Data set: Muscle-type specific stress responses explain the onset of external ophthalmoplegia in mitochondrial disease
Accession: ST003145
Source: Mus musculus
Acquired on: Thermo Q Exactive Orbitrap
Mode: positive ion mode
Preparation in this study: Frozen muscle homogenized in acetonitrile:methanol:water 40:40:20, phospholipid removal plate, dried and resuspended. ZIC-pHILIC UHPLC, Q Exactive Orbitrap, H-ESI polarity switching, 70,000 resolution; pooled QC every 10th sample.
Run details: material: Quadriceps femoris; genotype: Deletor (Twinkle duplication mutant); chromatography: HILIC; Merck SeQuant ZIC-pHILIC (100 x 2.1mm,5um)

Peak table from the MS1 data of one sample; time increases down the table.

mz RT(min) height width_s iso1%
238.120 2.17 1.6e6 20 -
234.134 2.17 1.6e6 14 -
299.123 2.17 1.4e6 13 -
214.180 2.17 1.1e6 15 -
205.123 2.17 1.1e6 17 -
223.133 2.17 1.0e6 15 -
183.138 2.17 9.3e5 17 -
107.049 2.17 7.4e5 20 -
301.165 2.17 7.4e5 19 -
578.338 2.17 6.6e5 15 -
331.210 2.17 5.8e5 15 -
193.159 2.17 4.8e5 17 -
357.152 2.17 4.7e5 8 -
376.190 2.17 4.7e5 6 -
155.070 2.17 4.5e5 12 -
177.091 2.17 4.5e5 12 -
295.116 2.17 4.2e5 9 -
133.101 2.17 4.0e5 34 -
257.115 2.17 4.0e5 7 -
274.142 2.17 4.0e5 6 -
201.128 2.19 1.8e6 16 15
290.160 2.19 1.0e6 14 -
274.165 2.19 6.1e5 21 -
220.133 2.19 5.4e5 17 -
118.065 2.19 5.1e5 26 -
233.153 2.19 4.6e5 15 -
343.187 2.19 4.4e5 8 -
192.138 2.19 4.1e5 24 -
203.107 2.19 3.9e5 6 -
476.307 2.21 2.8e6 13 18
171.102 2.21 2.7e6 10 -
266.173 2.21 2.4e6 9 -
198.185 2.21 2.3e6 14 -
188.128 2.21 1.9e6 13 -
336.202 2.21 1.2e6 12 -
222.149 2.21 1.2e6 14 -
200.165 2.21 1.1e6 16 -
242.175 2.21 1.1e6 21 -
173.081 2.21 1.0e6 12 -
163.133 2.21 9.7e5 12 -
187.133 2.21 9.2e5 9 -
216.123 2.21 8.0e5 12 -
153.091 2.21 7.2e5 14 -
224.165 2.21 4.9e5 15 -
149.096 2.21 4.6e5 21 -
276.144 2.21 4.5e5 14 -
85.065 2.21 4.5e5 16 -
352.197 2.21 4.5e5 10 -
318.155 2.21 4.2e5 9 -
253.105 2.21 4.2e5 17 -
208.170 2.21 4.1e5 10 -
204.160 2.21 4.0e5 14 -
212.128 2.21 4.0e5 20 -
358.244 2.21 3.9e5 7 -
324.226 2.21 3.0e5 10 -
282.170 2.21 2.8e5 12 -
346.223 2.23 2.3e6 15 20
214.123 2.23 1.6e6 14 -
202.108 2.23 1.2e6 13 -
342.239 2.23 1.2e6 7 -
169.122 2.23 1.1e6 15 -
534.311 2.23 8.8e5 10 -
245.186 2.23 6.9e5 9 -
172.170 2.23 6.8e5 14 -
319.259 2.23 6.0e5 13 -
223.144 2.23 5.6e5 12 -
191.128 2.23 5.2e5 8 -
271.178 2.23 4.6e5 21 -
276.254 2.23 4.2e5 13 -
268.154 2.23 4.1e5 15 -
298.186 2.23 3.9e5 12 -
240.159 2.23 3.7e5 22 -
125.096 2.23 3.6e5 12 -
275.148 2.23 2.4e5 10 -
121.101 2.23 2.4e5 7 -
186.149 2.25 1.2e6 13 -
264.181 2.25 1.1e6 13 -
341.157 2.25 1.0e6 13 -
270.191 2.25 9.2e5 14 -
198.149 2.25 7.9e5 21 -
248.186 2.25 6.8e5 13 -
237.170 2.25 6.4e5 13 -
298.165 2.25 5.8e5 9 -
181.086 2.25 5.8e5 14 -
314.218 2.25 5.8e5 14 -
250.144 2.25 5.2e5 20 -
227.212 2.25 5.2e5 12 -
220.118 2.25 5.1e5 17 -
165.128 2.25 5.0e5 15 -
383.105 2.25 4.9e5 13 -
278.160 2.25 4.9e5 19 -
151.112 2.25 4.2e5 14 -
236.105 2.25 4.1e5 7 -
300.181 2.25 4.0e5 19 -
171.149 2.27 2.4e6 13 -
157.086 2.27 2.0e6 10 -
208.134 2.27 1.4e6 9 -
490.286 2.27 1.4e6 10 32
323.110 2.27 1.4e6 9 -
149.117 2.27 1.2e6 8 -
268.176 2.27 1.1e6 12 -
139.076 2.27 1.0e6 13 -
270.218 2.27 9.2e5 12 -
180.138 2.27 9.1e5 14 -
73.065 2.27 8.0e5 12 -
190.090 2.27 7.1e5 9 -
193.122 2.27 6.4e5 24 -
280.167 2.27 5.2e5 7 -
226.165 2.27 5.1e5 12 -
189.112 2.27 4.8e5 10 -
194.154 2.27 4.7e5 16 -
104.008 2.27 4.5e5 64 -
236.128 2.27 4.3e5 14 -
189.091 2.27 4.1e5 10 -
371.228 2.27 3.9e5 6 -
178.123 2.27 3.0e5 16 -
146.118 2.29 1.2e6 12 -
232.155 2.29 9.1e5 20 -
254.160 2.29 7.5e5 9 -
230.248 2.29 7.2e5 14 -
150.092 2.29 6.1e5 16 -
228.160 2.29 4.9e5 20 -
345.091 2.29 4.3e5 7 -
139.112 2.29 4.2e5 22 -
253.155 2.29 3.1e5 20 -
259.117 2.29 3.0e5 8 -
115.075 2.29 2.9e5 9 -
179.107 2.31 2.3e6 12 13
210.170 2.31 1.5e6 7 -
197.117 2.31 1.5e6 14 -
180.102 2.31 1.4e6 19 -
327.202 2.31 1.3e6 8 -
212.165 2.31 1.2e6 9 -
196.097 2.31 1.1e6 17 -
239.089 2.31 8.8e5 17 -
237.110 2.31 8.8e5 10 -
223.154 2.31 8.2e5 9 -
292.176 2.31 7.3e5 12 -
224.149 2.31 7.2e5 10 -
322.186 2.31 7.0e5 13 -
194.117 2.31 6.8e5 16 -
117.091 2.31 5.5e5 15 -
260.259 2.31 5.4e5 13 -
175.146 2.31 5.0e5 9 -
207.123 2.31 3.8e5 10 -
371.327 2.31 3.1e5 14 -
240.232 2.31 2.9e5 7 -
215.125 2.33 2.9e6 8 -
230.175 2.33 1.0e6 24 -
182.154 2.33 9.1e5 15 -
253.165 2.33 7.1e5 16 -
217.081 2.33 5.5e5 9 -
349.185 2.33 5.0e5 20 -
218.175 2.33 4.9e5 17 -
109.101 2.33 4.9e5 21 -
171.138 2.33 4.0e5 9 -
355.136 2.33 3.3e5 6 -
196.118 2.33 3.1e5 7 -
206.175 2.35 2.5e6 13 12
343.296 2.35 2.4e6 10 22
69.045 2.35 2.0e6 10 -
446.260 2.35 1.9e6 9 27
164.074 2.35 9.5e5 10 -
140.107 2.35 9.4e5 9 -
164.107 2.35 8.0e5 22 -
327.142 2.35 6.3e5 12 -
276.171 2.35 5.9e5 13 -
137.096 2.35 4.9e5 30 -
102.091 2.35 4.7e5 23 -
294.192 2.35 4.4e5 9 -
260.222 2.37 2.7e6 16 15
158.118 2.37 2.6e6 10 -
305.157 2.37 2.0e6 7 -
165.112 2.37 1.8e6 7 -
190.144 2.37 1.6e6 9 -
153.102 2.37 1.5e6 7 -
292.212 2.37 1.3e6 10 -
155.107 2.37 1.1e6 13 -
184.133 2.37 1.1e6 20 -
135.102 2.37 1.1e6 9 -
173.118 2.37 9.1e5 8 -
231.170 2.37 7.7e5 9 -
122.097 2.37 6.3e5 8 -
275.187 2.37 5.7e5 9 -
191.085 2.37 5.4e5 7 -
58.065 2.37 5.4e5 10 -
165.102 2.37 5.3e5 9 -
176.107 2.37 5.2e5 9 -
182.139 2.37 5.2e5 7 -
257.074 2.37 5.0e5 9 -
220.146 2.37 4.8e5 14 -
328.223 2.37 4.4e5 6 -
170.154 2.37 4.2e5 14 -
322.132 2.37 4.1e5 8 -
190.123 2.37 4.0e5 9 -
69.070 2.37 3.3e5 13 -
333.154 2.37 3.0e5 9 -
152.107 2.39 2.7e6 10 -
182.081 2.39 1.5e6 12 -
111.117 2.39 1.4e6 6 -
321.148 2.39 7.9e5 7 -
313.126 2.39 7.1e5 10 -
130.123 2.39 6.5e5 8 -
343.130 2.39 6.4e5 8 -
176.156 2.39 5.7e5 8 -
162.091 2.39 4.9e5 10 -
306.264 2.39 4.8e5 12 -
219.063 2.39 4.7e5 7 -
232.227 2.39 4.7e5 16 -
60.045 2.39 4.1e5 40 -
365.278 2.39 4.0e5 10 -
137.133 2.39 3.9e5 9 -
158.097 2.39 3.8e5 10 -
179.071 2.39 3.4e5 5 -
211.144 2.39 3.1e5 17 -
176.092 2.41 2.3e6 7 -
221.170 2.41 2.0e6 19 26
209.139 2.41 1.9e6 7 -
298.114 2.41 1.4e6 6 -
194.118 2.41 9.4e5 12 -
203.129 2.41 9.2e5 10 -
168.102 2.41 8.7e5 16 -
186.185 2.41 7.9e5 10 -
278.233 2.41 7.8e5 7 -
179.128 2.41 7.7e5 6 -
160.097 2.41 7.3e5 9 -
308.170 2.41 6.5e5 7 -
453.344 2.41 6.3e5 9 -
218.157 2.41 5.6e5 12 -
361.197 2.41 5.0e5 6 -
85.065 2.41 3.7e5 7 -
584.247 2.41 3.3e5 9 -
136.075 2.41 3.1e5 12 -
138.092 2.43 2.9e6 9 9
167.107 2.43 1.5e6 26 -
223.094 2.43 1.4e6 6 -
225.110 2.43 1.2e6 7 -
139.087 2.43 1.1e6 6 -
156.102 2.43 1.0e6 10 -
238.144 2.43 9.6e5 7 -
199.108 2.43 8.1e5 6 -
248.222 2.43 7.4e5 10 -
356.183 2.43 7.2e5 7 -
154.081 2.43 6.3e5 7 -
155.118 2.43 6.2e5 6 -
148.076 2.43 5.6e5 7 -
181.084 2.43 5.4e5 5 -
168.138 2.43 5.3e5 21 -
200.145 2.43 4.5e5 7 -
190.053 2.43 4.5e5 7 -
81.070 2.43 4.4e5 8 -
197.081 2.43 4.3e5 6 -
95.086 2.43 3.5e5 23 -
312.202 2.43 3.5e5 5 -
57.070 2.43 2.9e5 9 -
204.123 2.44 3.0e6 6 -
176.128 2.44 2.5e6 6 -
319.137 2.44 2.5e6 3 -
152.084 2.44 2.4e6 7 -
88.076 2.44 2.3e6 7 -
253.128 2.44 2.2e6 6 -
275.111 2.44 2.1e6 6 -
208.064 2.44 2.1e6 5 -
187.097 2.44 2.0e6 6 -
214.142 2.44 1.9e6 5 -
297.155 2.44 1.8e6 5 -
183.102 2.44 1.8e6 28 -
193.157 2.44 1.8e6 6 -
209.079 2.44 1.8e6 5 -
169.086 2.44 1.7e6 6 -
166.087 2.44 1.6e6 6 -
141.091 2.44 1.6e6 10 -
133.086 2.44 1.5e6 6 -
301.120 2.44 1.4e6 5 -
310.178 2.44 1.4e6 6 -
89.060 2.44 1.2e6 12 -
291.145 2.44 1.2e6 6 -
144.102 2.44 1.2e6 12 -
288.217 2.44 1.1e6 6 -
276.181 2.44 1.1e6 6 -
203.139 2.44 1.1e6 6 -
160.133 2.44 1.1e6 7 -
177.112 2.44 1.0e6 7 -
216.160 2.44 1.0e6 29 -
210.110 2.44 9.8e5 6 -
320.207 2.44 9.8e5 6 -
332.243 2.44 9.8e5 6 -
290.233 2.44 9.3e5 6 -
290.106 2.44 9.2e5 7 -
363.163 2.44 8.6e5 5 -
278.113 2.44 8.1e5 6 -
165.091 2.44 7.9e5 9 -
238.157 2.44 7.8e5 12 -
134.073 2.44 7.3e5 6 -
211.094 2.44 6.8e5 5 -
248.141 2.44 6.2e5 6 -
123.081 2.44 6.1e5 8 -
304.212 2.44 6.0e5 6 -
200.128 2.44 5.8e5 20 -
59.049 2.44 5.6e5 21 -
185.129 2.44 5.5e5 8 -
289.139 2.44 5.5e5 5 -
145.086 2.44 5.4e5 5 -
143.107 2.44 5.3e5 7 -
149.075 2.44 5.3e5 5 -
241.105 2.44 5.2e5 5 -
251.137 2.44 5.0e5 3 -
286.201 2.44 4.9e5 8 -
220.155 2.44 4.9e5 6 -
299.110 2.44 4.8e5 8 -
169.097 2.44 4.8e5 5 -
154.123 2.44 4.7e5 15 -
158.081 2.44 4.4e5 14 -
178.086 2.44 4.3e5 13 -
159.113 2.44 4.2e5 7 -
310.223 2.44 4.2e5 5 -
141.066 2.44 4.1e5 6 -
174.059 2.44 3.8e5 6 -
198.113 2.44 3.7e5 19 -
175.097 2.44 3.4e5 21 -
154.086 2.44 3.4e5 14 -
286.111 2.44 3.4e5 5 -
107.070 2.44 3.3e5 6 -
126.091 2.44 3.2e5 9 -
284.149 2.44 3.1e5 8 -
135.117 2.44 3.0e5 8 -
168.066 2.44 3.0e5 12 -
243.122 2.44 2.6e5 13 -
170.118 2.46 2.4e6 6 -
157.084 2.46 2.4e6 6 -
247.246 2.46 2.3e6 19 -
188.128 2.46 2.2e6 7 -
215.139 2.46 1.8e6 6 -
548.202 2.46 1.5e6 6 -
152.071 2.46 1.5e6 47 -
182.048 2.46 1.4e6 5 -
174.113 2.46 1.2e6 22 -
144.066 2.46 9.2e5 8 -
116.071 2.46 9.2e5 10 -
279.138 2.46 8.9e5 5 -
440.205 2.46 8.7e5 5 -
127.075 2.46 8.7e5 10 -
186.113 2.46 7.8e5 10 -
142.086 2.46 7.8e5 10 -
401.114 2.46 7.5e5 6 -
208.097 2.46 6.9e5 8 -
288.134 2.46 6.5e5 5 -
194.081 2.46 6.5e5 6 -
185.092 2.46 6.4e5 6 -
172.097 2.46 6.1e5 7 -
203.111 2.46 6.1e5 3 -
155.070 2.46 5.8e5 8 -
297.145 2.46 5.5e5 5 -
143.071 2.46 5.2e5 9 -
184.097 2.46 4.8e5 14 -
201.124 2.46 4.7e5 5 -
152.128 2.46 4.3e5 8 -
189.124 2.46 3.6e5 6 -
129.110 2.46 3.6e5 16 -
280.140 2.46 3.5e5 3 -
246.134 2.46 3.5e5 12 -
285.095 2.46 3.5e5 3 -
164.071 2.46 3.4e5 13 -
205.144 2.46 2.2e5 9 -
190.108 2.48 1.9e6 19 -
234.077 2.48 1.2e6 30 -
176.038 2.48 6.4e5 9 -
245.100 2.48 3.5e5 18 -
183.113 2.48 3.1e5 8 -
104.071 2.50 2.6e6 7 -
209.102 2.50 1.8e6 7 -
231.084 2.50 1.0e6 7 -
116.107 2.50 9.9e5 14 -
226.129 2.50 6.3e5 7 -
372.186 2.50 2.3e5 7 -
632.847 2.50 2.3e5 70 -
122.097 2.50 2.2e5 5 -
111.081 2.50 2.1e5 7 -
74.060 2.52 2.2e6 20 -
100.076 2.52 2.1e6 22 -
201.110 2.52 1.0e6 14 -
129.091 2.52 5.6e5 15 -
70.065 2.52 3.9e5 53 -
174.091 2.52 1.9e5 10 -
278.688 2.52 1.8e5 6 -
99.092 2.52 1.5e5 25 -
173.079 2.54 2.9e6 15 -
168.123 2.54 2.6e6 15 -
283.140 2.54 8.6e5 9 -
174.095 2.54 6.0e5 14 -
128.948 2.54 6.0e5 10 -
148.043 2.54 3.4e5 10 -
187.108 2.54 2.9e5 15 -
610.865 2.54 1.9e5 47 -
210.112 2.54 1.9e5 8 -
137.071 2.54 1.9e5 22 -
215.077 2.54 1.5e5 20 -
209.090 2.54 1.4e5 12 -
84.081 2.56 2.3e5 20 -
164.930 2.56 2.0e5 14 -
